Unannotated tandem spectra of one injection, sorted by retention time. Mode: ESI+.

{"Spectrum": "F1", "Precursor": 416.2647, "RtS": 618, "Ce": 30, "masses": [101.2056,62.2451,62.0947,53.7171], "heights": [100,98,87,87]}

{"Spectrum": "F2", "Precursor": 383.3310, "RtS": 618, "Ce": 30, "masses": [383.3297,65.6532,140.4339], "heights": [100,24,24]}

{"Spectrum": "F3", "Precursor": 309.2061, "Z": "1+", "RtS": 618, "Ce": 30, "masses": [54.0820,57.1777,63.6396,93.3371,72.6715,105.4866,263.5468], "heights": [100,89,75,74,73,73,71]}

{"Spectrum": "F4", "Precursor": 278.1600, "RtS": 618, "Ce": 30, "masses": [149.0233,147.7550,65.0962,151.5844,115.9551,85.5239], "heights": [100,22,22,21,20,19]}

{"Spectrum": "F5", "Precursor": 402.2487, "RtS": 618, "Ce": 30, "masses": [74.3354,392.0104,142.7259,101.0865,70.0941,56.2309], "heights": [100,95,86,85,83,78]}

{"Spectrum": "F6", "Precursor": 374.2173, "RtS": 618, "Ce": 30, "masses": [92.5269,85.6064,197.0475,324.3008,189.1826,63.4735,89.7677,135.7296,154.5518], "heights": [100,91,86,86,84,84,82,81,76]}

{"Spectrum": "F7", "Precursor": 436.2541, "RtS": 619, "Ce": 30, "masses": [149.0239,280.3949,130.4296,53.3378], "heights": [100,46,43,36]}

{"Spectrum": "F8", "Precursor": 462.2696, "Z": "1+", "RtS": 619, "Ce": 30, "masses": [51.8194,197.2332,52.0602,173.3030,274.4230], "heights": [100,99,96,93,92]}

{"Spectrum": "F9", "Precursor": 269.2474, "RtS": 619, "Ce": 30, "masses": [91.8546,51.5576], "heights": [100,98]}

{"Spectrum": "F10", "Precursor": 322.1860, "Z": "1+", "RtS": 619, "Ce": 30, "masses": [259.1141,84.0056,55.0695,167.0892], "heights": [100,100,95,89]}

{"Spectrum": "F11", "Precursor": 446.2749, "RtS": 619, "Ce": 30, "masses": [88.1119,143.8092,127.4868,272.2672,90.2096,96.6357,113.4939,261.3633,70.6609,144.8766], "heights": [100,78,77,74,72,71,71,70,69,67]}

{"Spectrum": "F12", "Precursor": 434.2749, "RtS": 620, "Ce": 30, "masses": [88.1122,73.5738,296.7228,85.1824,165.4953], "heights": [100,99,97,95,94]}

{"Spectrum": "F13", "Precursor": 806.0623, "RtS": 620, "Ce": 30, "masses": [184.0731,146.9817,622.4891,86.0961,746.4780,600.5018], "heights": [100,14,11,6,5,4]}

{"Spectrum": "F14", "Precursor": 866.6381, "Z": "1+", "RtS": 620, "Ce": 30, "masses": [184.0731,808.5900], "heights": [100,6]}

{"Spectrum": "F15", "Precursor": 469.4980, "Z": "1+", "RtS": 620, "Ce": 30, "masses": [347.0375,93.6321,105.9140,251.9866], "heights": [100,96,95,94]}

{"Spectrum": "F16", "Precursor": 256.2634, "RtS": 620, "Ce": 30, "masses": [256.2641,155.6631,82.1602], "heights": [100,32,27]}

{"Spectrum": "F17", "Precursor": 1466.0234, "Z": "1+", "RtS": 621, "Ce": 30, "masses": [184.0747,561.4879,623.5033,163.9852], "heights": [100,86,64,24]}

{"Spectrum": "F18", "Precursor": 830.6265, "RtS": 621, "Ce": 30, "masses": [647.5005,146.9816,771.4927,625.5180,648.5034,184.0728,772.4983], "heights": [100,95,36,25,16,7,4]}

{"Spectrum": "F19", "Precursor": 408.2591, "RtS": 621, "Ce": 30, "masses": [78.9770,336.9401,65.8457,344.9351,66.2291], "heights": [100,97,89,87,80]}

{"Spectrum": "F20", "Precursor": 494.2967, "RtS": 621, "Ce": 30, "masses": [437.1504,142.6458,139.3039,120.4781,57.9641,128.1350,67.5891], "heights": [100,89,87,84,83,83,75]}

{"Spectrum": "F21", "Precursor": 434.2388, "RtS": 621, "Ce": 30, "masses": [57.0699,364.3331,112.1381], "heights": [100,90,84]}

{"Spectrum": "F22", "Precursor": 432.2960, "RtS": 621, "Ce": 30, "masses": [88.1118,85.3834,403.0703,93.5806,67.7462,77.4279,76.2442,97.8349], "heights": [100,69,68,66,64,64,63,60]}

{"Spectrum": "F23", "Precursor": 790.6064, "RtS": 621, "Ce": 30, "masses": [184.0732,550.8907,129.1570,99.5327], "heights": [100,10,9,8]}

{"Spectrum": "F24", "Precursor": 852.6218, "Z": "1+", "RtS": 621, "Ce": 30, "masses": [184.0731,794.5681,852.6306,234.9215,570.2552], "heights": [100,11,8,8,7]}

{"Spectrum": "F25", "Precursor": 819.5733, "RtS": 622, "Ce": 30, "masses": [184.0732,86.0962], "heights": [100,4]}

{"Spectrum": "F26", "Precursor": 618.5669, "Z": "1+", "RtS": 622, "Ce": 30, "masses": [78.0106,89.0601,66.8883], "heights": [100,92,89]}

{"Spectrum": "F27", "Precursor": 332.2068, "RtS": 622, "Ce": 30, "masses": [58.9968,110.3438,131.5063,59.2013], "heights": [100,99,96,88]}

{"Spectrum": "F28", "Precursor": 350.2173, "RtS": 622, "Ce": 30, "masses": [83.7788,88.3863,112.0501], "heights": [100,83,78]}

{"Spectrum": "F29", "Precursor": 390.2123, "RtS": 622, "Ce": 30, "masses": [149.0228,52.2002,85.3038,148.9230,204.5005], "heights": [100,18,17,15,15]}

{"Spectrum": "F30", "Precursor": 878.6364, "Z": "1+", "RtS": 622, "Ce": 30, "masses": [184.0730,758.9338,748.4587,200.0630,209.1641], "heights": [100,16,15,13,12]}

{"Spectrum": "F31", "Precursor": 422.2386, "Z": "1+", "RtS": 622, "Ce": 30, "masses": [334.1471,59.0793,94.9553,101.6689,70.5398,108.2959], "heights": [100,95,91,89,83,80]}

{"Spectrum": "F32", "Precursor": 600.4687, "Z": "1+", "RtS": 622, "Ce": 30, "masses": [133.0856,336.9522,143.3024,66.5584], "heights": [100,67,62,50]}

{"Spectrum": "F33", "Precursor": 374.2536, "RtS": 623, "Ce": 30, "masses": [127.1942,259.8730,171.4807,91.5365,136.1974], "heights": [100,96,93,92,89]}

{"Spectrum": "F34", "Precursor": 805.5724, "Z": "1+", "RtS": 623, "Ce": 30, "masses": [184.0731,146.9812,622.4859,746.4807,86.0965,621.4828,589.5177,600.5091,805.5605,534.9916], "heights": [100,46,37,19,14,14,13,12,9,6]}

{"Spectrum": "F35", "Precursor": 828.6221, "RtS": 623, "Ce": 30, "masses": [184.0729,505.3494,257.9629,101.0108], "heights": [100,9,7,6]}

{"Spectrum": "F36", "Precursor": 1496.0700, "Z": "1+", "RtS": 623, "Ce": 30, "masses": [184.0733,344.7432,194.2421,169.0798,174.9722], "heights": [100,7,7,7,6]}

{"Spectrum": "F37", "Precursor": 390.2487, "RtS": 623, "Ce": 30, "masses": [149.0231,238.7469,366.0680,328.8416,59.0867], "heights": [100,17,17,16,16]}

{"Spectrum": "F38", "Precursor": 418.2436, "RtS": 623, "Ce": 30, "masses": [234.7218,78.8636,159.2169,68.6627,144.6500,335.6441], "heights": [100,94,90,89,85,77]}

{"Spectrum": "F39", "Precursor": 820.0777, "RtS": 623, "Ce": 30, "masses": [184.0733], "heights": [100]}

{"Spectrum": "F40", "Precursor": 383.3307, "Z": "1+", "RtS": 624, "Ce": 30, "masses": [383.3313,333.4624,264.4926,169.2702,94.2372,262.9950,107.3015,264.5580,77.3167,54.6144], "heights": [100,22,22,22,22,21,21,21,20,19]}

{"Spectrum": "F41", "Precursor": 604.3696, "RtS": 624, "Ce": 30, "masses": [597.5424,112.9334,417.6941,314.8058,186.8769], "heights": [100,96,88,84,78]}

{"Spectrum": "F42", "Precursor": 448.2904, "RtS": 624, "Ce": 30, "masses": [88.1121,50.5785,368.8405,75.8772,58.5547,116.3639,285.4857], "heights": [100,82,76,74,73,68,67]}

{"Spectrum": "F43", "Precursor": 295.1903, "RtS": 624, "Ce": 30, "masses": [54.6917,150.3696,60.3624,71.1966,88.1431,61.0981], "heights": [100,92,89,88,83,81]}

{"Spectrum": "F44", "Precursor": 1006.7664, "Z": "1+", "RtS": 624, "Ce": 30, "masses": [1006.7598,340.3220,385.2701,719.5673,320.7391], "heights": [100,59,25,22,22]}

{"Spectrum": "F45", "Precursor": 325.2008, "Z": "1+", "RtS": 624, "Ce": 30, "masses": [255.3418,74.7721,152.7986,302.8257,118.2227,281.7752,142.9057,160.7124,146.6607], "heights": [100,92,92,92,90,89,88,85,83]}

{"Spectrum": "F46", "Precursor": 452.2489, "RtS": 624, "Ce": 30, "masses": [119.1354,99.9790,119.8814,250.0147], "heights": [100,90,88,85]}

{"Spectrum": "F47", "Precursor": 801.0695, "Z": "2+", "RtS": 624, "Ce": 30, "masses": [184.0728,177.1400], "heights": [100,14]}

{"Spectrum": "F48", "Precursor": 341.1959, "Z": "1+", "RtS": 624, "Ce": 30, "masses": [80.1537,125.0603,74.6336,238.1665], "heights": [100,91,85,83]}

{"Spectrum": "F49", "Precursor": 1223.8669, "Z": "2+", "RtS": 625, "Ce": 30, "masses": [184.0732,830.5637,647.5068,526.3260,771.4949,808.5845,648.5067,831.5756,504.3439,809.5981], "heights": [100,27,26,20,17,15,12,12,7,7]}

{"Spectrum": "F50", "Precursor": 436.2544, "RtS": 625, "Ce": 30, "masses": [149.0233,157.9682,257.9986,70.0345], "heights": [100,58,55,53]}

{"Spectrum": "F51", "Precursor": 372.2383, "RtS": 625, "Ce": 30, "masses": [224.4331,223.5213,82.1602,272.0540,77.7255], "heights": [100,95,91,89,87]}

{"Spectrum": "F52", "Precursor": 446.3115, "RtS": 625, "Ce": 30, "masses": [158.2499,52.9562,203.5044,52.6335], "heights": [100,96,80,79]}

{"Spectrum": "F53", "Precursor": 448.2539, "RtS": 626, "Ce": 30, "masses": [88.1120,63.9130,182.4409,50.7242,103.3512,135.6708,57.7291,149.5161,95.3588], "heights": [100,92,89,84,83,81,80,76,74]}

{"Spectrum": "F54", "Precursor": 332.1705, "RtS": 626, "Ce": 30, "masses": [169.0874,153.0886,149.8782,131.8802], "heights": [100,91,89,83]}

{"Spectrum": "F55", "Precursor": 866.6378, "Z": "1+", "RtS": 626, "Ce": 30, "masses": [184.0731,808.5886], "heights": [100,6]}

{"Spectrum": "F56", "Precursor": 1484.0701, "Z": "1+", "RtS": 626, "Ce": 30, "masses": [184.0731,808.5885,184.0523], "heights": [100,10,5]}

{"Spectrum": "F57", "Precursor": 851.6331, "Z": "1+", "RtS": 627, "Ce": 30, "masses": [368.3517,851.6369,651.5331,284.1859,123.1169,202.1091,184.0727,311.2943,369.3553,402.2129], "heights": [100,59,22,21,18,14,11,11,10,9]}

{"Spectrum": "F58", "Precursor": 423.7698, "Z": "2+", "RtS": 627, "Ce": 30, "masses": [343.1956,504.3489,126.5015,680.7186,141.6542,445.2197,135.3351], "heights": [100,51,39,38,35,34,32]}

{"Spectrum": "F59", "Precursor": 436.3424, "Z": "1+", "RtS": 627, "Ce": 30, "masses": [149.0230,72.4969,88.7273,62.0190], "heights": [100,66,60,59]}

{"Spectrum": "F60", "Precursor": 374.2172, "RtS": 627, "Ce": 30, "masses": [270.5546,52.0160,169.0852], "heights": [100,98,91]}

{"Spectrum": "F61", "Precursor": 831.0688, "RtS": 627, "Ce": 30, "masses": [146.9816,647.5006,648.5044,771.4927,625.5192,772.4951,626.5212,489.2384], "heights": [100,89,40,28,21,14,10,4]}

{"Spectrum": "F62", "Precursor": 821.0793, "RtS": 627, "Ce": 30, "masses": [184.0734], "heights": [100]}

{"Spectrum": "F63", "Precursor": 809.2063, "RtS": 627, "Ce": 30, "masses": [184.0734,185.0765], "heights": [100,5]}

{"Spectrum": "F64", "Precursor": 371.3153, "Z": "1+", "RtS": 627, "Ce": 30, "masses": [59.2758,203.8482,244.6371,118.7465,56.8890,212.9031,72.5081], "heights": [100,98,94,90,87,83,82]}

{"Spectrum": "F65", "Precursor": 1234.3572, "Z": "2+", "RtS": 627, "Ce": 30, "masses": [647.5011,830.5701,771.4877,831.5716,648.5053,772.4995,1671.2552,2244.1536,938.5735,269.9547], "heights": [100,95,52,39,35,26,13,13,11,11]}

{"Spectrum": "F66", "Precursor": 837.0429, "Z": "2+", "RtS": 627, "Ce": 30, "masses": [526.3291,504.3466,184.0724,527.3285,225.7216,625.5204], "heights": [100,56,25,24,21,20]}

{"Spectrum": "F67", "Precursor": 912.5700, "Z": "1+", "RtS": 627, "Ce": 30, "masses": [647.4974,146.9821,184.0733,771.4993,830.5669,802.2433], "heights": [100,73,58,58,50,19]}

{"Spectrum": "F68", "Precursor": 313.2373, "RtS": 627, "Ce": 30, "masses": [165.5466,51.4276,79.7287,64.6054,240.2819,75.1146], "heights": [100,88,75,74,73,73]}

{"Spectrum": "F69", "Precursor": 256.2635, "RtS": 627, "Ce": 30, "masses": [256.2641,197.4103,133.8669], "heights": [100,28,28]}

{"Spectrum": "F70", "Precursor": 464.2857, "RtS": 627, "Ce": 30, "masses": [184.1760,69.8495,53.4028,331.1151], "heights": [100,84,82,82]}

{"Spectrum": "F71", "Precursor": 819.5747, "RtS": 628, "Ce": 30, "masses": [184.0732,86.0963], "heights": [100,4]}

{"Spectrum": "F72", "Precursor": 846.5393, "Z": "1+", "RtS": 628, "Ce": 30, "masses": [184.0735,162.9552,787.4626,846.5458,178.8776,132.1642], "heights": [100,80,68,27,15,14]}

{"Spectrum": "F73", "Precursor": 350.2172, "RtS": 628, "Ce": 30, "masses": [283.7231,228.1371,53.9308,323.8382], "heights": [100,98,96,83]}

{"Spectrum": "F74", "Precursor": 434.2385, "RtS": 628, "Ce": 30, "masses": [412.8642,319.1341,71.0440,127.5655,155.4249,91.5520], "heights": [100,86,83,82,81,80]}

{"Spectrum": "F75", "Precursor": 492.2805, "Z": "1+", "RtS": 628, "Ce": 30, "masses": [71.5268,116.0421,61.1873,166.5298], "heights": [100,93,90,82]}

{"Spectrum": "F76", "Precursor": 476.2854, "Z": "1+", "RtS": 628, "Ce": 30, "masses": [204.8681,275.4993,68.5907,186.4637,56.0510,70.7173], "heights": [100,76,67,64,63,62]}

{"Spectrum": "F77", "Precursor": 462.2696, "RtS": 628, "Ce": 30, "masses": [102.1278,241.8758,364.1604,153.9356,232.8186], "heights": [100,83,82,78,75]}

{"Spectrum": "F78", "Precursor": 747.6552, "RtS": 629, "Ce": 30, "masses": [184.0737,113.0606,157.7520,115.6497,120.6215,708.0219], "heights": [100,36,35,35,33,31]}

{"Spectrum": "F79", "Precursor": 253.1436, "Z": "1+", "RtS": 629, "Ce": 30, "masses": [55.8634,220.1971,133.1136,68.4367], "heights": [100,93,89,86]}

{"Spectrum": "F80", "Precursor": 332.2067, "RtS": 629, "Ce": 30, "masses": [169.0841,118.9574,142.8358,123.9979,59.9237,147.8514], "heights": [100,81,75,73,73,69]}

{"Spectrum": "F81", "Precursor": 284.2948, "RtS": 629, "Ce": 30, "masses": [284.2956,54.7154,60.0490,98.3925,150.9112], "heights": [100,51,47,42,41]}

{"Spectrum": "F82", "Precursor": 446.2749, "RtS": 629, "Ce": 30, "masses": [88.5656,243.0758,397.6944,60.0586,139.3280], "heights": [100,99,89,89,82]}

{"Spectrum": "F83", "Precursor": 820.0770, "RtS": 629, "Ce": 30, "masses": [184.0734], "heights": [100]}

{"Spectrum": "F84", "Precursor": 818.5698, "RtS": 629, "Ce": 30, "masses": [184.0731,635.4993,146.9817,86.0965,759.4929,818.5707,184.0523,613.5264], "heights": [100,22,20,7,6,5,5,4]}

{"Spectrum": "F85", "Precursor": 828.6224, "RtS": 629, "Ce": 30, "masses": [184.0731,770.5693], "heights": [100,6]}

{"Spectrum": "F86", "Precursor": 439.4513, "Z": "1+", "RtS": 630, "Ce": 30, "masses": [111.1171,57.0697,191.0829,81.0697,156.0077,60.9221], "heights": [100,92,90,88,81,81]}

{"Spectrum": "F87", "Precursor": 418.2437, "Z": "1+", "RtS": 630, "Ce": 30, "masses": [62.7104,89.8558,244.7232], "heights": [100,97,80]}

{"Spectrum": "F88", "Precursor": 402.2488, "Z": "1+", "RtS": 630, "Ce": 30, "masses": [259.8852,166.3761,70.3547], "heights": [100,92,83]}

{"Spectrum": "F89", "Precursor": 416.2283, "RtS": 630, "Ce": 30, "masses": [88.1119,176.6744,81.8180], "heights": [100,90,86]}

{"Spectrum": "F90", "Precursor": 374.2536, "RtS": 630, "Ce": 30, "masses": [88.1117,246.1526,65.0582,139.9409,230.7361,200.7660,295.9629,336.7352,329.3079,88.0396], "heights": [100,88,84,84,78,76,75,75,75,74]}

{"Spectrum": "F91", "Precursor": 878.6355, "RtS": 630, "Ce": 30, "masses": [184.0731,820.5874,634.9644,204.1015], "heights": [100,10,6,6]}

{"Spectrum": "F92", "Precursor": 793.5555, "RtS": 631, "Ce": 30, "masses": [184.0733,146.9817,610.4894,86.0963,734.4833,588.5058], "heights": [100,18,11,8,5,4]}

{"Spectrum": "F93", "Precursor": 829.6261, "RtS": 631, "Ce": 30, "masses": [184.0732,647.5012,146.9816,771.4860,625.5220,185.0771,489.2386,184.0522], "heights": [100,85,67,27,19,14,6,5]}

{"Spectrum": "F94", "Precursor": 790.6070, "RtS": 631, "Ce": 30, "masses": [184.0731,649.5195,365.3036,95.0855,650.5264], "heights": [100,25,11,8,6]}

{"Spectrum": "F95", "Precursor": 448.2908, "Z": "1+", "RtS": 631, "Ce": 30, "masses": [88.1119,173.0866,421.0785,177.0214], "heights": [100,93,87,75]}

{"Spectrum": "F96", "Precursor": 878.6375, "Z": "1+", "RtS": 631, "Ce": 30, "masses": [184.0731,404.1702,239.2779,301.7654], "heights": [100,9,9,9]}

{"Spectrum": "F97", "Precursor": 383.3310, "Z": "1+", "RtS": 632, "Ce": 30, "masses": [383.3289,159.5666], "heights": [100,18]}

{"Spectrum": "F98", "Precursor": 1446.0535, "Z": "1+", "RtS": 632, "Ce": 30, "masses": [184.0732,185.0765,771.5723,770.5735], "heights": [100,9,7,7]}

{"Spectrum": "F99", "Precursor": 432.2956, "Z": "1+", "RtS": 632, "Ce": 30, "masses": [88.1118,112.1171,52.9038,76.4999], "heights": [100,75,72,66]}

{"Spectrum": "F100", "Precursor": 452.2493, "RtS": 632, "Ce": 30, "masses": [133.0864,123.1390,441.7899,170.0918,77.9012,101.8964], "heights": [100,71,70,68,68,66]}

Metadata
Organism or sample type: Caenorhabditis elegans
Mass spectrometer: Thermo Orbitrap ID-X Tribrid
This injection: material: whole worms (day 1 adults); genotype: wild type; method: positive mode lipidomics, C18; medium: NGM plates with OP50, 51 mM NaCl; time: day 1 adult; chromatography: Reversed phase; Thermo Accucore Vanquish C18+ UHPLC (100 x 2.1mm, 1.5um)
Dataset: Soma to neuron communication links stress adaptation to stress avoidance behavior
